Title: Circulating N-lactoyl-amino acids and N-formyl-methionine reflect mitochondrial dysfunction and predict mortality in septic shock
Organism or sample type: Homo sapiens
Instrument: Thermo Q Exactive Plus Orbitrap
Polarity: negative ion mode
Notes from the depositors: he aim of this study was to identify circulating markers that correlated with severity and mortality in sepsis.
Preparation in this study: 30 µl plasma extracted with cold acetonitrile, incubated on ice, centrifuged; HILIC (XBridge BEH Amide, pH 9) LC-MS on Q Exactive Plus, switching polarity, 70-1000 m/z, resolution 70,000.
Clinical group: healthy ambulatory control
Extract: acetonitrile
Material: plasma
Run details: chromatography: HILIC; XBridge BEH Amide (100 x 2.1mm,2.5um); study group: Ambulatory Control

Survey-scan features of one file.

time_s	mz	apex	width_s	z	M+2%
451	181.010	5.8e5	39	1	-
451	262.955	1.1e5	68	-	-
451	220.945	9.1e4	65	-	-
451	142.996	7.5e4	73	-	-
451	410.988	6.1e4	63	-	-
451	665.215	3.8e4	8	-	-
453	295.005	3.0e4	71	-	-
455	201.136	1.6e5	12	1	-
457	270.943	4.0e4	55	-	-
457	164.978	3.6e4	72	-	-
457	384.951	3.3e4	53	-	-
458	368.977	5.5e4	54	-	-
459	182.032	4.4e5	112	-	-
459	180.952	3.0e4	68	-	-
461	345.016	9.7e4	64	-	-
462	263.013	1.5e5	65	-	-
462	387.027	4.7e4	56	-	-
463	146.966	1.3e5	71	-	-
463	305.024	1.2e5	66	-	-
463	364.961	8.7e4	49	-	-
463	344.959	6.5e4	63	-	-
463	426.962	3.5e4	58	-	-
463	278.987	3.1e4	69	-	-
465	183.016	8.4e4	116	-	-
465	196.984	4.9e4	71	-	-
465	360.990	3.2e4	54	-	-
466	200.955	3.9e4	50	-	-
473	446.965	4.3e4	41	-	-
474	116.929	6.3e5	77	-	-
474	282.958	1.8e5	46	-	-
474	200.987	5.3e4	70	-	-
474	182.989	5.2e4	68	-	-
474	380.935	4.5e4	42	-	-
474	313.931	4.3e4	46	-	-
475	260.976	1.5e5	46	1	-
475	298.932	7.4e4	45	-	-
478	269.124	4.7e4	11	-	-
479	187.120	2.6e5	11	1	-
482	213.086	8.6e4	10	-	-
482	397.049	4.3e4	10	-	-
482	391.041	3.6e4	20	-	-
483	277.090	2.0e5	16	1	-
483	375.067	1.0e5	18	-	-
483	327.177	9.4e4	10	-	-
483	178.060	8.5e4	15	-	-
483	419.114	7.9e4	11	-	-
483	359.093	6.9e4	14	-	-
483	173.111	4.6e4	11	-	-
483	127.051	3.8e4	43	-	-
483	171.075	3.6e4	27	-	-
483	235.079	3.1e4	14	-	-
484	195.086	4.1e5	15	1	11
484	337.111	2.0e5	14	1	-
484	271.082	1.9e5	18	-	-
484	258.082	1.0e5	14	-	-
484	231.063	6.7e4	18	-	-
484	489.157	4.9e4	12	-	-
484	533.205	4.4e4	9	-	-
484	353.085	3.6e4	14	-	-
484	445.193	3.3e4	11	-	-
485	369.198	6.1e5	11	1	-
485	347.216	2.3e5	11	1	-
485	156.078	1.6e5	15	-	-
485	174.102	1.5e5	12	-	-
485	305.048	1.4e5	29	-	-
485	451.202	1.3e5	11	1	-
485	104.036	7.8e4	91	-	-
485	467.175	6.8e4	12	-	-
485	565.292	6.5e4	9	-	-
485	155.046	5.6e4	119	-	-
485	385.173	4.8e4	11	-	-
485	317.046	4.3e4	26	-	-
485	487.178	3.6e4	17	-	-
485	211.060	3.3e4	16	-	-
487	293.064	2.6e5	18	1	-
487	521.328	1.4e5	9	1	-
487	201.027	3.3e4	98	-	-
487	268.131	3.0e4	18	-	-
488	189.125	1.6e5	11	-	-
488	145.091	1.4e5	10	-	-
488	299.170	5.3e4	24	-	-
488	173.180	3.7e4	7	-	-
488	173.029	3.5e4	16	-	-
489	341.192	3.0e5	12	1	-
489	316.045	2.4e5	27	-	-
489	325.162	1.4e5	15	-	-
489	313.090	1.3e5	16	-	-
489	331.182	8.7e4	17	-	-
489	131.035	8.0e4	259	-	-
489	423.195	6.6e4	12	-	-
489	355.208	3.8e4	10	-	-
489	209.081	3.6e4	15	-	-
489	343.100	3.3e4	16	-	-
490	230.076	9.8e4	16	-	-
490	118.051	9.0e4	29	-	-
490	333.079	8.1e4	13	-	-
490	131.046	7.7e4	29	-	-
490	331.100	6.2e4	15	-	-
490	361.111	5.0e4	13	-	-
490	327.202	4.1e4	10	-	-
490	112.015	4.1e4	152	-	-
490	132.080	3.8e4	16	-	-
490	241.117	3.6e4	12	-	-
491	293.176	1.8e5	228	-	-
491	128.035	9.6e4	373	-	-
491	296.038	6.8e4	31	-	-
491	203.057	5.2e4	16	-	-
491	186.077	4.2e4	35	-	-
491	461.151	3.6e4	13	-	-
493	185.091	2.3e5	15	1	-
493	313.186	1.9e5	15	1	-
493	107.046	9.9e4	89	-	-
493	90.028	4.2e4	496	-	-
493	105.019	4.0e4	104	-	-
493	241.087	3.5e4	20	-	-
494	227.102	2.6e5	29	1	-
494	265.057	1.5e5	17	-	-
494	145.041	6.7e4	14	-	-
494	145.157	5.9e4	15	-	-
494	229.081	5.6e4	16	-	-
494	243.075	3.7e4	16	-	-
495	267.094	9.7e4	16	-	-
495	309.105	5.0e4	17	-	-
495	115.015	4.8e4	116	-	-
495	197.994	3.6e4	39	-	-
496	115.921	3.8e4	20	-	-
496	294.179	3.8e4	32	-	-
496	349.097	3.3e4	21	-	-
498	347.060	5.3e4	21	-	-
498	397.042	3.5e4	30	-	-
498	411.043	3.3e4	298	-	-
513	204.971	8.8e4	167	-	-
513	173.130	7.6e4	12	-	-
521	78.959	4.7e5	353	-	-
521	328.985	6.2e4	206	-	-
521	220.945	5.6e4	182	-	-
522	286.974	4.3e4	63	-	-
524	116.929	6.2e5	8	-	-
528	191.107	5.3e4	17	-	-
528	190.935	3.3e4	8	-	-
534	203.068	4.4e4	112	-	-
536	465.991	5.1e4	67	-	-
539	191.027	8.0e4	69	-	-
539	344.013	6.5e4	49	-	-
541	112.012	4.9e4	64	-	-
543	485.936	5.8e4	71	-	-
543	590.005	3.4e4	62	-	-
544	190.934	4.8e4	14	-	-
544	209.030	4.4e4	87	-	-
545	342.000	6.7e5	54	-	-
545	425.999	1.7e5	62	-	-
545	508.001	8.3e4	58	-	-
545	543.968	3.4e4	62	-	-
548	200.987	1.3e5	139	-	-
548	463.954	1.1e5	70	-	-
548	710.980	4.3e4	36	-	-
548	688.998	3.4e4	41	-	-
549	190.036	1.7e5	75	1	-
549	294.994	9.7e4	55	-	-
549	343.004	8.0e4	49	-	-
550	193.024	2.0e5	71	-	-
550	300.005	4.2e4	52	-	-
554	461.966	6.2e4	66	1	-
554	273.891	5.8e4	62	-	-
554	190.932	5.5e4	16	-	-
554	343.783	3.4e4	35	-	-
554	583.913	3.0e4	68	-	-
556	205.035	3.5e4	85	-	-
558	191.108	5.7e4	5	-	-
572	191.106	3.7e4	18	-	-
584	91.030	1.7e5	34	-	-
586	118.952	4.0e4	195	-	-
592	200.955	4.1e4	240	-	-
596	106.059	3.3e4	467	-	-
616	191.012	4.0e4	44	-	-
619	282.958	1.6e5	268	-	-
620	263.013	9.9e4	249	-	-
620	122.025	7.8e4	21	-	-
622	91.030	1.5e5	21	-	-
622	364.961	7.3e4	235	-	-
632	122.025	7.6e4	5	-	-
632	278.001	4.5e4	258	-	-
633	91.030	1.4e5	7	-	-
638	118.918	4.2e4	231	-	-
640	91.030	1.5e5	36	-	-
640	247.990	5.5e4	174	-	-
642	223.020	1.5e5	382	-	-
642	122.025	8.2e4	13	-	-
644	345.015	5.1e4	247	-	-
644	146.966	3.3e4	48	-	-
646	387.027	4.0e4	260	-	-
646	344.959	3.3e4	216	-	-
649	256.951	4.6e4	262	-	-
652	122.025	7.3e4	7	-	-
656	305.024	1.0e5	360	-	-
657	298.932	8.6e4	256	-	-
661	380.935	4.4e4	255	-	-
667	122.025	7.6e4	16	-	-
669	191.011	4.6e4	41	-	-
674	122.025	8.3e4	7	-	-
675	278.932	4.6e4	220	-	-
681	91.030	1.2e5	9	-	-
681	191.012	4.9e4	16	-	-
682	178.973	4.6e5	294	-	-
682	260.976	1.8e5	282	-	-
683	314.906	3.0e4	132	-	-
689	216.929	8.9e4	276	-	-
689	122.025	7.9e4	32	-	-
691	91.030	1.2e5	26	-	-
698	194.947	6.8e4	284	-	-
699	174.947	3.0e5	320	-	-
702	191.012	4.8e4	32	-	-
706	246.950	4.1e4	273	-	-
723	91.030	1.2e5	7	-	-
723	191.011	4.7e4	28	-	-
724	117.056	4.8e4	518	-	-
737	191.012	5.0e4	60	-	-
748	176.936	3.8e4	280	-	-
749	190.932	3.1e4	7	-	-
752	191.011	6.0e4	54	-	-
753	91.030	1.1e5	20	-	-
757	234.914	6.1e4	185	-	-
764	191.107	3.3e4	17	-	-
769	191.013	3.8e4	25	-	-
782	173.958	3.9e5	235	-	-
790	172.950	3.0e4	86	-	-
804	91.030	1.1e5	44	-	-
804	99.926	7.8e4	110	-	-
809	273.891	1.2e5	94	-	-
810	252.925	8.8e4	63	-	-
811	91.030	1.1e5	9	-	-
811	255.881	5.9e4	94	-	-
813	284.920	4.6e4	88	1	-
815	143.916	1.5e5	132	-	-
821	91.030	1.2e5	8	-	-
825	192.912	2.1e5	87	-	-
825	350.861	1.2e5	84	-	-
826	116.972	3.1e4	21	-	-
827	270.889	3.3e4	80	-	-
829	195.906	7.0e5	78	-	-
829	272.884	6.5e5	90	-	-
829	196.904	1.7e5	79	-	-
829	273.883	1.4e5	83	-	-
829	91.030	1.1e5	7	-	-
829	191.012	3.5e4	30	-	-
833	118.927	7.6e4	86	-	-
833	196.910	5.7e4	78	-	-
835	114.934	1.3e5	133	-	-
835	172.952	3.5e4	42	-	-
838	117.929	2.9e5	133	-	-
838	274.881	6.2e4	88	-	-
842	116.973	3.9e4	22	-	-
844	234.976	6.6e4	140	-	-
846	232.925	7.1e5	154	-	-
846	244.961	1.2e5	121	-	-
846	199.007	1.1e5	181	-	-
846	293.945	3.2e4	141	-	-
846	92.975	3.1e4	436	-	-
847	293.176	3.9e5	9	1	-
847	292.946	1.9e5	141	-	-
847	248.974	1.5e5	24	-	-
847	90.010	1.4e5	42	-	-
847	132.020	6.1e4	497	-	-
847	467.141	6.0e4	9	1	-
848	75.009	2.8e5	549	-	-
848	364.889	4.2e4	97	-	-
848	141.031	3.1e4	518	-	-
850	141.021	3.7e4	7	-	-
851	185.155	3.1e4	11	-	-
851	130.061	3.0e4	361	-	-
852	91.030	2.9e5	11	-	-
852	156.002	7.9e4	480	-	-
852	199.171	7.4e4	9	-	-
854	265.148	1.1e5	5	-	-
854	227.202	9.2e4	7	-	-
854	127.015	4.7e4	519	-	-
854	297.153	4.1e4	5	-	-
855	325.185	1.7e5	7	1	-
855	115.040	1.5e5	522	-	-
855	311.169	1.3e5	5	1	-
855	106.041	1.3e5	22	-	-
855	220.971	1.2e5	94	-	-
855	304.928	1.2e5	100	-	-
855	122.025	1.0e5	161	-	-
855	339.200	8.3e4	8	-	-
855	281.249	6.5e4	7	-	-
855	241.218	6.2e4	5	-	-
855	143.071	6.0e4	483	-	-
855	94.030	5.3e4	471	-	-
855	297.244	3.3e4	7	-	-
856	92.026	1.4e5	53	-	-
856	118.041	1.3e5	16	-	-
856	130.041	8.3e4	12	-	-
856	120.057	7.9e4	16	-	-
856	116.025	5.9e4	13	-	-
856	144.057	5.5e4	13	-	-
856	132.057	5.3e4	12	-	-
856	136.991	5.2e4	141	-	-
856	269.249	4.0e4	7	-	-
856	122.036	3.9e4	96	-	-
858	352.213	8.6e4	8	1	-
858	157.052	4.8e4	24	-	-
858	235.122	4.1e4	8	-	-
858	156.057	3.4e4	11	-	-
859	134.047	8.9e4	67	-	-
859	142.041	7.4e4	12	-	-
859	222.968	4.8e4	87	-	-
859	292.192	3.4e4	8	-	-
859	108.021	3.1e4	128	-	-
860	232.979	6.4e5	203	-	-
860	227.005	4.8e5	129	-	-
860	233.924	1.1e5	155	-	-
860	87.020	1.1e5	409	-	-
860	167.983	9.2e4	107	1	-
862	285.990	7.5e4	55	-	-
862	229.002	3.6e4	101	-	-
863	391.289	6.4e4	11	-	-
863	168.981	6.1e4	108	-	-
865	156.998	5.7e4	195	-	-
865	228.005	4.7e4	83	-	-
868	118.918	1.5e5	24	-	-
868	313.931	9.6e4	404	-	-
868	116.973	7.0e4	20	-	-
869	246.981	1.4e5	51	-	-
869	262.955	6.1e4	57	-	-
869	328.985	4.2e4	32	-	-
869	278.001	4.1e4	75	-	-
869	286.974	3.6e4	29	-	-
871	196.984	3.4e4	64	-	-
876	351.013	4.1e4	47	-	-
879	164.012	4.5e4	49	-	-
881	336.964	4.5e4	56	-	-
884	204.971	1.0e5	67	-	-
884	236.953	9.6e4	133	-	-
884	234.922	7.1e4	145	-	-
885	174.955	4.2e5	152	-	-
885	374.328	7.3e4	10	-	-
885	233.978	6.5e4	154	-	-
885	184.995	3.9e4	78	-	-
885	226.951	3.9e4	125	-	-
885	214.969	3.1e4	109	-	-
888	155.947	9.5e4	125	1	-
888	252.979	5.6e4	71	-	-
888	276.943	3.9e4	58	-	-
888	136.936	3.1e4	92	-	-
889	313.053	8.0e4	41	1	-
889	311.902	6.1e4	87	-	-
889	252.925	4.7e4	20	-	-
889	334.939	4.4e4	53	-	-
890	173.958	6.7e5	125	1	-
890	310.902	3.2e5	99	-	-
890	254.961	2.5e5	57	-	-
890	292.892	2.4e5	83	-	-
890	179.038	2.0e5	78	-	-
890	288.909	1.4e5	117	-	-
890	256.962	1.2e5	60	-	-
890	122.025	1.1e5	58	-	-
890	337.899	1.0e5	34	-	-
890	370.869	6.2e4	111	1	-
890	348.935	6.1e4	25	1	-
890	198.991	5.6e4	64	-	-
890	293.891	5.3e4	74	-	-
890	257.016	4.9e4	59	-	-
890	294.889	4.0e4	51	-	-
890	270.935	3.7e4	57	-	-
890	440.885	3.4e4	51	-	-
892	286.912	3.0e5	112	-	-
892	250.982	1.3e5	74	-	-
892	396.866	5.5e4	22	-	-
892	474.843	5.1e4	17	-	-
892	312.899	4.6e4	82	-	-
892	414.876	4.4e4	22	-	-
892	268.131	4.2e4	47	-	-
892	299.972	3.9e4	42	-	-
893	221.031	8.4e4	63	-	-
893	248.987	6.4e4	59	-	-
893	187.061	3.3e4	37	-	-
894	197.994	8.0e4	63	-	-
896	197.093	6.9e4	54	-	-
896	156.944	5.9e4	124	-	-
896	171.067	5.0e4	79	-	-
896	186.077	4.7e4	92	-	-
896	156.005	4.3e4	137	-	-
896	212.929	3.6e4	39	-	-
896	178.984	3.3e4	62	-	-
897	209.934	1.4e5	41	-	-
897	211.932	5.5e4	42	-	-
898	295.086	3.7e4	41	-	-
900	210.932	5.6e5	41	-	-
900	418.902	1.1e5	36	-	-
900	335.903	1.1e5	33	-	-
900	338.895	5.9e4	30	-	-
900	287.912	4.7e4	111	-	-
900	360.935	4.3e4	33	-	-
900	417.906	3.2e4	30	-	-
901	336.899	4.0e5	34	-	-
901	340.924	1.5e5	49	1	-
901	300.968	1.4e5	43	-	-
901	176.984	1.0e5	54	-	-
901	116.973	9.8e4	54	-	-
